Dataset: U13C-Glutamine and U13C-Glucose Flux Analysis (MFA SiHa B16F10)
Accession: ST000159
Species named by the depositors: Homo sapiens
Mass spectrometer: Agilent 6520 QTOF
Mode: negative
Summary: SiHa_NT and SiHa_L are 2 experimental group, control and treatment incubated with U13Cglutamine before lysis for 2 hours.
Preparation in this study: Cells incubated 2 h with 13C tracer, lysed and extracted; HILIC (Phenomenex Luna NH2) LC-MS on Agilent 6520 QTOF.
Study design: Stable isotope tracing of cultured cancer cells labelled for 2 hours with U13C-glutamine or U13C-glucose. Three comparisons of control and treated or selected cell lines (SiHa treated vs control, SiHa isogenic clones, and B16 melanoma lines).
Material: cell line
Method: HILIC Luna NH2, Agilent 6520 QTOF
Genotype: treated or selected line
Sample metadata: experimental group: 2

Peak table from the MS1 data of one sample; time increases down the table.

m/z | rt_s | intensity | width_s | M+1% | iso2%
399.985 | 882 | 1.2e3 | 31 | - | -
286.041 | 882 | 1.0e3 | 21 | - | -
319.070 | 883 | 1.6e3 | 13 | - | -
322.011 | 883 | 1.5e3 | 24 | - | -
242.945 | 883 | 1.4e3 | 17 | - | -
461.113 | 884 | 3.2e3 | 19 | 23 | -
275.121 | 884 | 3.0e3 | 20 | - | -
280.037 | 884 | 2.7e3 | 15 | - | -
282.099 | 884 | 1.8e3 | 21 | - | -
548.192 | 884 | 1.7e3 | 14 | - | -
441.129 | 884 | 1.4e3 | 10 | - | -
297.105 | 884 | 1.1e3 | 18 | - | -
152.012 | 885 | 2.8e3 | 26 | - | -
449.107 | 885 | 2.1e3 | 17 | - | -
218.910 | 885 | 1.8e3 | 23 | - | -
358.117 | 885 | 1.4e3 | 24 | - | -
357.170 | 885 | 1.2e3 | 23 | - | -
200.069 | 885 | 1.2e3 | 36 | - | -
350.012 | 885 | 1.1e3 | 21 | - | -
123.993 | 886 | 3.3e3 | 24 | - | -
521.078 | 886 | 2.5e3 | 16 | 34 | 21
196.929 | 886 | 2.5e3 | 33 | - | -
146.040 | 886 | 1.4e3 | 32 | - | -
527.072 | 886 | 1.3e3 | 12 | - | -
461.286 | 886 | 1.2e3 | 69 | - | -
471.088 | 886 | 1.2e3 | 17 | - | -
200.899 | 886 | 1.1e3 | 20 | - | -
358.111 | 887 | 1.9e3 | 7 | - | -
644.179 | 887 | 1.8e3 | 11 | 25 | -
328.166 | 887 | 1.3e3 | 13 | - | -
274.902 | 887 | 1.2e3 | 20 | - | -
288.922 | 887 | 1.1e3 | 8 | - | -
306.066 | 888 | 1.7e3 | 11 | - | -
154.062 | 888 | 1.5e3 | 25 | - | -
178.974 | 888 | 1.5e3 | 31 | - | -
214.937 | 888 | 1.4e3 | 19 | - | -
201.070 | 888 | 1.3e3 | 41 | - | -
236.920 | 888 | 1.2e3 | 28 | - | -
688.141 | 888 | 9.5e2 | 18 | - | -
169.046 | 889 | 1.9e3 | 22 | - | -
285.100 | 890 | 1.1e3 | 12 | - | -
561.070 | 891 | 1.4e3 | 20 | - | -
271.098 | 891 | 1.3e3 | 41 | - | -
255.235 | 892 | 1.6e3 | 10 | - | -
192.069 | 892 | 1.5e3 | 35 | - | -
218.912 | 892 | 1.1e3 | 16 | - | -
356.024 | 893 | 2.2e3 | 25 | - | -
152.932 | 893 | 9.6e2 | 76 | - | -
432.262 | 894 | 1.3e3 | 47 | - | -
288.917 | 894 | 9.9e2 | 18 | - | -
176.932 | 895 | 1.1e3 | 16 | - | -
289.114 | 897 | 1.6e3 | 12 | - | -
459.302 | 897 | 1.1e3 | 31 | - | -
310.902 | 899 | 9.7e2 | 15 | - | -
475.301 | 901 | 1.0e3 | 37 | - | -
449.288 | 902 | 1.4e3 | 80 | - | -
196.990 | 902 | 1.2e3 | 13 | - | -
233.046 | 903 | 2.1e3 | 47 | - | -
253.021 | 903 | 1.6e3 | 75 | - | -
176.931 | 903 | 1.2e3 | 28 | - | -
318.147 | 903 | 1.0e3 | 24 | - | -
285.046 | 904 | 1.2e3 | 46 | - | -
233.923 | 905 | 1.7e3 | 18 | - | -
150.934 | 905 | 1.3e3 | 35 | - | -
473.287 | 905 | 1.2e3 | 75 | - | -
124.964 | 905 | 1.0e3 | 35 | - | -
433.293 | 906 | 1.9e3 | 81 | - | -
253.022 | 906 | 1.7e3 | 37 | - | -
310.897 | 907 | 1.2e3 | 9 | - | -
283.263 | 909 | 1.3e3 | 72 | - | -
239.017 | 909 | 1.1e3 | 19 | - | -
258.918 | 910 | 1.5e3 | 34 | - | -
247.046 | 912 | 2.1e3 | 35 | - | -
288.067 | 913 | 1.5e3 | 34 | - | -
208.935 | 913 | 1.1e3 | 21 | - | -
442.115 | 914 | 1.8e3 | 10 | 41 | -
146.035 | 914 | 1.1e3 | 14 | - | -
263.006 | 915 | 2.4e3 | 13 | - | -
447.274 | 915 | 1.6e3 | 79 | - | -
177.035 | 916 | 2.0e3 | 29 | - | -
286.911 | 916 | 1.8e3 | 51 | - | -
273.093 | 916 | 1.7e3 | 20 | - | -
160.008 | 916 | 1.1e3 | 19 | - | -
333.077 | 917 | 2.3e3 | 17 | - | -
372.022 | 917 | 1.7e3 | 24 | - | -
475.297 | 917 | 1.0e3 | 14 | - | -
313.090 | 917 | 1.0e3 | 10 | - | -
143.046 | 918 | 2.5e3 | 24 | - | -
254.077 | 918 | 1.0e3 | 14 | - | -
332.072 | 919 | 3.2e3 | 28 | - | -
276.100 | 919 | 1.1e3 | 18 | - | -
211.078 | 919 | 9.8e2 | 23 | - | -
344.033 | 920 | 2.1e3 | 24 | - | -
667.191 | 920 | 1.2e3 | 10 | - | -
366.017 | 920 | 1.2e3 | 7 | - | -
195.041 | 920 | 9.6e2 | 8 | - | -
258.921 | 921 | 2.0e3 | 33 | - | -
154.027 | 921 | 1.4e3 | 21 | - | -
638.150 | 921 | 1.1e3 | 11 | - | -
244.056 | 921 | 9.7e2 | 12 | - | -
277.114 | 921 | 9.3e2 | 33 | - | -
682.117 | 922 | 9.7e2 | 16 | - | -
312.091 | 923 | 2.6e3 | 14 | - | -
635.144 | 923 | 1.7e3 | 15 | - | -
128.036 | 923 | 1.4e3 | 25 | - | -
660.133 | 923 | 1.3e3 | 19 | - | -
346.037 | 923 | 1.3e3 | 22 | - | -
637.149 | 924 | 1.4e3 | 14 | - | -
274.093 | 925 | 3.2e3 | 16 | - | -
275.104 | 925 | 2.6e3 | 44 | - | -
641.206 | 925 | 1.2e3 | 20 | - | -
211.081 | 925 | 9.7e2 | 15 | - | -
352.046 | 926 | 2.6e3 | 27 | - | -
199.969 | 926 | 1.5e3 | 16 | - | -
208.933 | 926 | 1.3e3 | 10 | - | -
415.026 | 926 | 1.1e3 | 13 | - | -
391.002 | 926 | 9.6e2 | 14 | 42 | -
374.027 | 927 | 1.0e3 | 21 | - | -
514.219 | 928 | 1.6e3 | 9 | - | -
641.213 | 928 | 1.0e3 | 7 | - | -
192.066 | 929 | 1.3e3 | 18 | - | -
214.915 | 930 | 1.0e3 | 9 | - | -
548.150 | 931 | 1.2e3 | 18 | - | -
325.024 | 932 | 1.2e3 | 43 | - | -
325.166 | 932 | 1.1e3 | 25 | - | -
304.059 | 933 | 9.9e2 | 18 | - | -
463.270 | 934 | 1.1e3 | 5 | - | -
528.168 | 935 | 2.7e3 | 21 | - | -
254.962 | 935 | 1.2e3 | 10 | - | -
196.992 | 936 | 1.2e3 | 13 | - | -
267.093 | 937 | 2.8e3 | 13 | - | -
331.075 | 937 | 1.8e3 | 13 | - | -
705.993 | 937 | 1.5e3 | 93 | - | -
454.108 | 937 | 1.2e3 | 15 | - | -
211.077 | 937 | 1.2e3 | 18 | - | -
294.895 | 937 | 1.1e3 | 29 | - | -
293.892 | 937 | 9.6e2 | 10 | - | -
195.039 | 938 | 1.2e3 | 9 | - | -
325.025 | 938 | 1.2e3 | 16 | - | -
210.927 | 938 | 1.0e3 | 11 | - | -
234.923 | 939 | 1.7e3 | 68 | - | -
208.934 | 939 | 1.3e3 | 31 | - | -
271.098 | 939 | 1.3e3 | 33 | - | -
259.122 | 939 | 9.3e2 | 11 | - | -
285.098 | 940 | 1.6e3 | 46 | - | -
294.898 | 940 | 1.4e3 | 22 | - | -
214.914 | 940 | 1.0e3 | 11 | - | -
231.098 | 941 | 2.4e3 | 17 | - | -
239.059 | 941 | 2.4e3 | 9 | - | -
351.092 | 941 | 2.2e3 | 16 | - | -
288.910 | 941 | 1.0e3 | 37 | - | -
245.113 | 942 | 2.8e3 | 17 | - | -
291.100 | 942 | 2.6e3 | 18 | - | -
273.124 | 942 | 2.4e3 | 14 | - | -
233.049 | 942 | 2.3e3 | 16 | - | -
459.303 | 942 | 9.4e2 | 20 | - | -
228.932 | 942 | 9.3e2 | 43 | - | -
356.073 | 943 | 2.0e3 | 8 | - | -
285.102 | 943 | 1.8e3 | 11 | - | -
247.052 | 943 | 1.6e3 | 20 | - | -
283.264 | 943 | 1.3e3 | 92 | - | -
228.124 | 943 | 1.2e3 | 13 | - | -
371.046 | 943 | 1.2e3 | 16 | - | -
146.032 | 943 | 1.1e3 | 23 | - | -
217.099 | 943 | 1.0e3 | 24 | - | -
334.139 | 943 | 9.4e2 | 35 | - | -
216.921 | 943 | 9.4e2 | 49 | - | -
196.995 | 944 | 1.1e3 | 28 | - | -
507.055 | 945 | 2.3e3 | 16 | 39 | -
255.234 | 945 | 1.5e3 | 13 | - | -
304.061 | 945 | 9.3e2 | 6 | - | -
192.069 | 946 | 2.0e3 | 22 | - | -
274.884 | 946 | 1.0e3 | 32 | - | -
217.093 | 946 | 9.7e2 | 16 | - | -
310.901 | 947 | 2.0e3 | 53 | - | -
157.078 | 947 | 1.5e3 | 19 | - | -
227.199 | 947 | 1.0e3 | 11 | - | -
365.139 | 947 | 9.8e2 | 10 | - | -
475.298 | 948 | 1.1e3 | 9 | - | -
191.064 | 949 | 1.5e3 | 17 | - | -
173.077 | 949 | 1.1e3 | 22 | - | -
261.124 | 949 | 9.9e2 | 22 | - | -
190.062 | 950 | 2.1e3 | 16 | - | -
187.096 | 950 | 1.7e3 | 19 | - | -
203.068 | 950 | 1.4e3 | 8 | - | -
473.289 | 950 | 1.2e3 | 39 | - | -
193.060 | 951 | 1.0e3 | 15 | - | -
233.051 | 952 | 1.8e3 | 16 | - | -
165.058 | 953 | 2.4e3 | 17 | - | -
189.058 | 953 | 2.4e3 | 13 | - | -
186.972 | 953 | 1.1e3 | 16 | - | -
131.053 | 954 | 2.2e3 | 17 | - | -
180.061 | 954 | 1.5e3 | 17 | - | -
150.934 | 954 | 1.5e3 | 45 | - | -
114.021 | 954 | 1.2e3 | 16 | - | -
134.062 | 954 | 1.1e3 | 11 | - | -
328.109 | 955 | 2.4e3 | 4 | - | -
176.929 | 955 | 1.8e3 | 68 | - | -
173.080 | 955 | 1.3e3 | 12 | - | -
156.030 | 955 | 1.1e3 | 15 | - | -
88.041 | 955 | 9.9e2 | 14 | - | -
154.088 | 956 | 1.1e3 | 11 | - | -
247.062 | 956 | 9.5e2 | 5 | - | -
198.959 | 956 | 9.4e2 | 63 | - | -
254.906 | 956 | 9.3e2 | 27 | - | -
232.058 | 957 | 1.2e3 | 8 | - | -
330.065 | 957 | 1.1e3 | 22 | - | -
210.029 | 958 | 3.3e3 | 16 | - | -
78.961 | 958 | 1.3e3 | 17 | - | -
232.010 | 959 | 2.6e3 | 17 | - | -
550.086 | 959 | 1.7e3 | 18 | - | -
673.117 | 960 | 2.1e3 | 19 | 25 | -
545.071 | 960 | 2.1e3 | 22 | - | -
73.029 | 960 | 9.9e2 | 5 | - | -
695.099 | 961 | 1.1e3 | 19 | - | -
185.083 | 962 | 1.5e3 | 18 | - | -
690.084 | 963 | 2.2e3 | 21 | 26 | -
71.016 | 963 | 2.1e3 | 18 | - | -
147.030 | 963 | 1.7e3 | 20 | - | -
157.122 | 963 | 1.2e3 | 63 | - | -
138.999 | 963 | 1.1e3 | 13 | - | -
447.274 | 964 | 1.4e3 | 131 | - | -
232.061 | 964 | 1.2e3 | 15 | - | -
650.042 | 967 | 2.5e3 | 19 | 50 | -
644.033 | 967 | 1.7e3 | 18 | - | -
73.026 | 967 | 1.3e3 | 18 | - | -
636.084 | 968 | 2.6e3 | 10 | 26 | 43
639.092 | 968 | 2.3e3 | 20 | 47 | -
655.057 | 968 | 1.7e3 | 22 | - | -
649.050 | 968 | 1.4e3 | 20 | - | -
72.019 | 968 | 1.2e3 | 16 | - | -
642.094 | 968 | 9.6e2 | 13 | - | -
302.534 | 969 | 2.9e3 | 17 | 20 | 22
116.009 | 969 | 2.1e3 | 18 | - | -
621.126 | 969 | 1.7e3 | 22 | - | -
416.268 | 969 | 1.5e3 | 69 | - | -
656.061 | 969 | 1.4e3 | 16 | - | -
632.065 | 969 | 1.3e3 | 17 | - | -
641.101 | 970 | 2.0e3 | 17 | - | -
305.543 | 970 | 1.7e3 | 19 | - | -
306.549 | 970 | 1.5e3 | 14 | - | -
208.069 | 970 | 1.0e3 | 8 | - | -
563.070 | 971 | 1.5e3 | 18 | 25 | -
652.050 | 971 | 9.3e2 | 24 | 63 | -
305.044 | 972 | 2.3e3 | 21 | - | -
210.918 | 972 | 1.5e3 | 27 | - | -
784.150 | 972 | 1.3e3 | 22 | 51 | -
447.279 | 972 | 1.1e3 | 13 | - | -
233.046 | 973 | 1.6e3 | 19 | - | -
569.071 | 973 | 1.6e3 | 19 | - | -
192.071 | 973 | 1.1e3 | 7 | - | -
447.062 | 974 | 2.4e3 | 18 | 36 | -
599.070 | 974 | 2.2e3 | 18 | - | -
600.073 | 974 | 2.2e3 | 18 | 59 | -
597.063 | 974 | 2.1e3 | 16 | - | -
461.289 | 974 | 9.4e2 | 18 | - | -
430.095 | 975 | 1.6e3 | 16 | - | -
565.049 | 975 | 1.5e3 | 19 | - | -
657.065 | 975 | 1.0e3 | 18 | - | -
475.303 | 975 | 9.4e2 | 22 | - | -
449.068 | 976 | 1.6e3 | 17 | 47 | -
241.144 | 976 | 1.4e3 | 15 | - | -
115.048 | 976 | 1.3e3 | 9 | - | -
171.066 | 977 | 2.6e3 | 13 | - | -
237.993 | 977 | 1.6e3 | 14 | - | -
449.064 | 977 | 1.3e3 | 15 | - | -
596.058 | 977 | 1.0e3 | 21 | - | -
428.088 | 978 | 3.3e3 | 18 | - | -
568.067 | 978 | 2.0e3 | 21 | - | -
239.999 | 978 | 2.0e3 | 14 | - | -
208.935 | 978 | 1.3e3 | 12 | - | -
595.056 | 978 | 1.3e3 | 18 | - | -
195.034 | 978 | 1.2e3 | 16 | - | -
317.972 | 978 | 1.2e3 | 11 | - | -
210.921 | 978 | 1.1e3 | 16 | - | -
127.078 | 978 | 1.0e3 | 14 | - | -
307.085 | 979 | 3.1e3 | 10 | - | -
254.965 | 979 | 1.4e3 | 7 | - | -
247.046 | 979 | 1.1e3 | 7 | - | -
234.029 | 980 | 3.2e3 | 10 | - | -
429.091 | 980 | 2.4e3 | 17 | - | -
238.995 | 980 | 2.3e3 | 10 | - | -
285.036 | 980 | 1.7e3 | 17 | - | -
211.121 | 980 | 1.4e3 | 5 | - | -
334.094 | 980 | 1.3e3 | 11 | - | -
353.056 | 980 | 1.2e3 | 20 | - | -
317.977 | 980 | 1.1e3 | 8 | - | -
316.972 | 980 | 1.1e3 | 13 | - | -
314.966 | 981 | 2.4e3 | 10 | - | -
171.006 | 981 | 2.1e3 | 11 | - | -
312.007 | 981 | 1.3e3 | 7 | - | -
146.042 | 981 | 1.1e3 | 20 | - | -
150.934 | 981 | 1.1e3 | 9 | - | -
253.020 | 981 | 9.7e2 | 31 | - | -
353.049 | 981 | 9.5e2 | 13 | - | -
314.963 | 982 | 2.5e3 | 7 | - | -
293.890 | 982 | 1.3e3 | 11 | - | -
436.972 | 982 | 1.2e3 | 7 | - | -
287.541 | 982 | 1.1e3 | 8 | - | -
264.022 | 982 | 1.1e3 | 9 | - | -
374.859 | 983 | 1.1e3 | 16 | - | -
253.914 | 984 | 1.7e3 | 10 | - | -
523.048 | 984 | 1.4e3 | 9 | 31 | -
426.884 | 984 | 1.1e3 | 5 | - | -
270.930 | 985 | 1.6e3 | 9 | - | -
176.929 | 985 | 1.6e3 | 6 | - | -
431.061 | 985 | 1.5e3 | 7 | - | -
337.897 | 985 | 1.3e3 | 17 | - | -
254.909 | 986 | 2.9e3 | 11 | - | -
314.889 | 986 | 1.7e3 | 21 | - | -
270.934 | 986 | 1.3e3 | 27 | - | -
312.989 | 986 | 9.4e2 | 17 | - | -
236.911 | 987 | 2.3e3 | 19 | - | -
404.043 | 987 | 1.5e3 | 12 | - | -
363.011 | 988 | 2.2e3 | 13 | - | -
198.955 | 988 | 2.1e3 | 21 | - | -
264.032 | 988 | 1.3e3 | 6 | - | -
238.896 | 988 | 1.2e3 | 7 | - | -
158.937 | 988 | 9.8e2 | 19 | - | -
366.928 | 989 | 3.1e3 | 13 | 31 | -
335.896 | 989 | 1.5e3 | 18 | - | -
384.991 | 989 | 1.4e3 | 14 | - | -
134.917 | 990 | 2.4e3 | 19 | - | -
296.058 | 990 | 2.2e3 | 19 | - | -
259.022 | 990 | 2.0e3 | 26 | - | -
287.953 | 990 | 1.9e3 | 13 | - | -
266.941 | 990 | 1.3e3 | 13 | - | -
290.870 | 991 | 1.8e3 | 20 | - | -
343.019 | 991 | 1.7e3 | 14 | - | -
420.996 | 991 | 1.6e3 | 16 | - | -
196.911 | 991 | 1.4e3 | 7 | - | -
234.034 | 991 | 1.3e3 | 7 | - | -
327.058 | 991 | 1.2e3 | 9 | - | -
338.066 | 992 | 2.6e3 | 10 | - | -
340.933 | 993 | 1.7e3 | 10 | - | -
331.057 | 993 | 1.2e3 | 10 | - | -
195.034 | 993 | 1.2e3 | 6 | - | -
340.074 | 993 | 1.1e3 | 9 | - | -
386.032 | 993 | 1.0e3 | 6 | - | -
474.842 | 993 | 9.9e2 | 24 | - | -
406.024 | 993 | 9.7e2 | 5 | - | -
122.026 | 994 | 1.5e3 | 9 | - | -
188.947 | 994 | 1.4e3 | 16 | - | -
335.900 | 994 | 1.2e3 | 9 | - | -
436.972 | 994 | 1.2e3 | 8 | - | -
88.990 | 994 | 1.1e3 | 14 | - | -
354.046 | 994 | 9.4e2 | 20 | - | -
208.935 | 995 | 3.0e3 | 12 | - | -
352.859 | 995 | 2.1e3 | 30 | - | -
396.864 | 995 | 2.1e3 | 25 | - | -
329.052 | 995 | 1.9e3 | 19 | - | -
195.910 | 995 | 1.2e3 | 18 | - | -
323.029 | 996 | 3.0e3 | 19 | - | -
330.055 | 996 | 1.8e3 | 17 | - | -
193.054 | 996 | 1.2e3 | 86 | - | -
310.900 | 997 | 3.2e3 | 58 | - | -
275.101 | 997 | 1.5e3 | 19 | - | -
327.050 | 998 | 1.4e3 | 6 | - | -
364.888 | 998 | 1.3e3 | 19 | - | -
254.958 | 998 | 1.3e3 | 15 | - | -
233.046 | 1000 | 2.1e3 | 43 | - | -
177.037 | 1001 | 1.4e3 | 29 | - | -
285.046 | 1001 | 1.4e3 | 18 | - | -
271.095 | 1001 | 1.2e3 | 26 | - | -
304.064 | 1001 | 1.2e3 | 6 | - | -
350.856 | 1001 | 1.0e3 | 6 | - | -
274.059 | 1001 | 1.0e3 | 16 | - | -
233.924 | 1002 | 3.0e3 | 37 | - | -
247.043 | 1002 | 1.8e3 | 8 | - | -
270.882 | 1002 | 1.8e3 | 20 | - | -
368.036 | 1002 | 1.5e3 | 14 | - | -
432.263 | 1003 | 1.3e3 | 74 | - | -
210.919 | 1004 | 2.7e3 | 13 | - | -
188.939 | 1004 | 2.0e3 | 29 | - | -
214.917 | 1004 | 1.7e3 | 9 | - | -
325.024 | 1004 | 1.5e3 | 21 | - | -
285.098 | 1004 | 1.5e3 | 43 | - | -
982.994 | 1004 | 1.5e3 | 9 | - | -
196.993 | 1004 | 1.4e3 | 18 | - | -
274.884 | 1005 | 1.7e3 | 9 | - | -
193.053 | 1005 | 9.9e2 | 11 | - | -
247.046 | 1006 | 1.9e3 | 19 | - | -
234.922 | 1007 | 3.0e3 | 17 | - | -
253.020 | 1007 | 1.8e3 | 38 | - | -
405.154 | 1007 | 1.4e3 | 21 | - | -
601.320 | 1007 | 1.2e3 | 27 | 44 | -
112.938 | 1007 | 1.1e3 | 11 | - | -
240.870 | 1008 | 1.9e3 | 16 | - | -
237.871 | 1009 | 1.5e3 | 11 | - | -
227.201 | 1009 | 9.7e2 | 48 | - | -
254.903 | 1010 | 1.5e3 | 11 | - | -
210.916 | 1011 | 2.8e3 | 10 | - | -
899.374 | 1012 | 1.5e3 | 30 | 57 | -
177.041 | 1012 | 1.2e3 | 8 | - | -
235.181 | 1012 | 1.2e3 | 58 | - | -
691.975 | 1013 | 2.9e3 | 4 | - | -
1030.013 | 1013 | 2.2e3 | 5 | - | -
293.890 | 1013 | 1.8e3 | 47 | - | -
186.973 | 1013 | 1.1e3 | 43 | - | -
304.062 | 1013 | 9.6e2 | 26 | - | -
